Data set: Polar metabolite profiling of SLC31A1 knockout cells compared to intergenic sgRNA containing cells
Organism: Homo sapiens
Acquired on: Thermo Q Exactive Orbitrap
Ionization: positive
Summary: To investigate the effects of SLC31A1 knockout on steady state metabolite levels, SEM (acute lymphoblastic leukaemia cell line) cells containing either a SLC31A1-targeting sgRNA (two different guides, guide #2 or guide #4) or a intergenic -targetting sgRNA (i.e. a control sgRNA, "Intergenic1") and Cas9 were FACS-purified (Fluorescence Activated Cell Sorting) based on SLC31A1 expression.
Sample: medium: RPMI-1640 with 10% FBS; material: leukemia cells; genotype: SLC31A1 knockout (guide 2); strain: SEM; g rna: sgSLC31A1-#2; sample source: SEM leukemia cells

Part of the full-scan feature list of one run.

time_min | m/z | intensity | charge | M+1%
0.14 | 118.086 | 2.2e6 | - | -
0.22 | 171.113 | 3.9e6 | - | -
0.47 | 85.076 | 1.3e6 | 1 | 5
0.51 | 140.082 | 1.5e6 | - | -
0.51 | 137.082 | 1.4e6 | - | -
0.55 | 98.071 | 2.4e6 | 1 | 4
0.55 | 112.087 | 1.4e6 | - | -
0.55 | 101.071 | 1.4e6 | - | -
0.55 | 73.076 | 1.3e6 | - | -
0.59 | 171.113 | 3.9e6 | - | -
0.71 | 85.076 | 1.7e6 | - | -
0.73 | 171.113 | 4.0e6 | - | -
0.75 | 118.086 | 2.5e6 | - | -
0.77 | 98.071 | 2.4e6 | - | -
0.77 | 101.071 | 1.7e6 | - | -
0.77 | 112.087 | 1.5e6 | - | -
0.77 | 73.076 | 1.5e6 | - | -
0.91 | 124.087 | 4.1e6 | - | -
0.97 | 118.086 | 2.4e6 | - | -
0.97 | 98.071 | 1.8e6 | - | -
0.97 | 112.087 | 1.5e6 | - | -
0.99 | 171.113 | 3.9e6 | - | -
0.99 | 237.196 | 1.4e6 | - | -
1.24 | 171.113 | 4.3e6 | - | -
1.30 | 104.071 | 2.2e6 | - | -
1.32 | 85.076 | 1.3e6 | 1 | 4
1.34 | 98.071 | 5.7e6 | - | -
1.34 | 73.076 | 3.7e6 | - | -
1.34 | 112.087 | 3.7e6 | - | -
1.34 | 101.071 | 3.4e6 | - | -
1.34 | 140.082 | 3.4e6 | 1 | 6
1.34 | 137.082 | 2.5e6 | 1 | 6
1.34 | 97.076 | 1.9e6 | - | -
1.34 | 102.066 | 1.7e6 | - | -
1.34 | 110.071 | 1.7e6 | - | -
1.34 | 154.097 | 1.6e6 | - | -
1.34 | 151.098 | 1.4e6 | - | -
1.34 | 155.093 | 1.4e6 | - | -
1.34 | 136.087 | 1.4e6 | - | -
1.34 | 126.066 | 1.3e6 | - | -
1.34 | 179.093 | 1.3e6 | - | -
1.34 | 156.077 | 1.3e6 | - | -
1.34 | 122.071 | 1.2e6 | - | -
1.50 | 184.073 | 1.2e6 | - | -
1.52 | 790.559 | 4.1e6 | 1 | 49
1.52 | 627.533 | 1.8e6 | 1 | 45
1.52 | 838.557 | 1.3e6 | 1 | 52
1.54 | 904.589 | 4.3e6 | 1 | 49
1.54 | 84.508 | 2.6e6 | - | -
1.54 | 658.291 | 1.4e6 | 1 | 35
1.54 | 836.543 | 1.4e6 | 1 | 50
1.56 | 674.285 | 3.7e6 | 1 | 26
1.56 | 676.300 | 2.0e6 | 1 | 31
1.56 | 902.392 | 1.4e6 | 1 | 53
1.56 | 767.538 | 1.3e6 | - | -
1.56 | 854.566 | 1.3e6 | - | -
1.58 | 391.284 | 2.0e7 | 1 | 26
1.58 | 149.023 | 1.1e7 | 1 | 8
1.58 | 834.598 | 1.0e7 | 1 | 56
1.58 | 836.612 | 6.4e6 | 1 | 48
1.58 | 654.331 | 3.4e6 | 1 | 36
1.58 | 752.555 | 3.3e6 | 1 | 52
1.58 | 750.539 | 1.9e6 | 1 | 61
1.58 | 371.315 | 1.9e6 | 1 | 27
1.58 | 190.050 | 1.5e6 | - | -
1.58 | 684.201 | 1.4e6 | - | -
1.58 | 672.270 | 1.4e6 | 1 | 34
1.58 | 797.622 | 1.3e6 | 1 | 34
1.60 | 810.598 | 2.1e7 | 1 | 52
1.60 | 782.567 | 1.1e7 | 1 | 49
1.60 | 806.567 | 1.0e7 | 1 | 53
1.60 | 832.583 | 8.1e6 | 1 | 59
1.60 | 184.073 | 5.4e6 | - | -
1.60 | 105.033 | 2.9e6 | - | -
1.60 | 814.629 | 2.9e6 | 1 | 50
1.60 | 794.566 | 1.9e6 | - | -
1.60 | 792.587 | 1.7e6 | 1 | 61
1.62 | 808.583 | 2.1e7 | 1 | 48
1.62 | 794.603 | 3.7e6 | 1 | 50
1.62 | 780.551 | 2.9e6 | 1 | 55
1.62 | 766.535 | 2.7e6 | - | -
1.62 | 756.551 | 2.1e6 | - | -
1.62 | 87.399 | 2.0e6 | - | -
1.62 | 773.586 | 2.0e6 | - | -
1.62 | 312.326 | 1.7e6 | 1 | 21
1.62 | 856.581 | 1.6e6 | 1 | 54
1.64 | 784.582 | 9.6e6 | 1 | 48
1.64 | 774.598 | 4.7e6 | 1 | 46
1.64 | 84.508 | 3.6e6 | - | -
1.64 | 730.536 | 3.0e6 | 1 | 49
1.64 | 768.587 | 2.3e6 | 1 | 55
1.64 | 718.536 | 2.1e6 | 1 | 53
1.64 | 87.623 | 1.4e6 | - | -
1.64 | 796.581 | 1.4e6 | 1 | 48
1.64 | 800.613 | 1.3e6 | - | -
1.65 | 760.582 | 7.5e7 | 1 | 50
1.65 | 786.598 | 4.4e7 | 1 | 49
1.65 | 732.552 | 2.7e7 | 1 | 41
1.65 | 758.567 | 1.7e7 | 1 | 49
1.65 | 746.567 | 9.4e6 | - | -
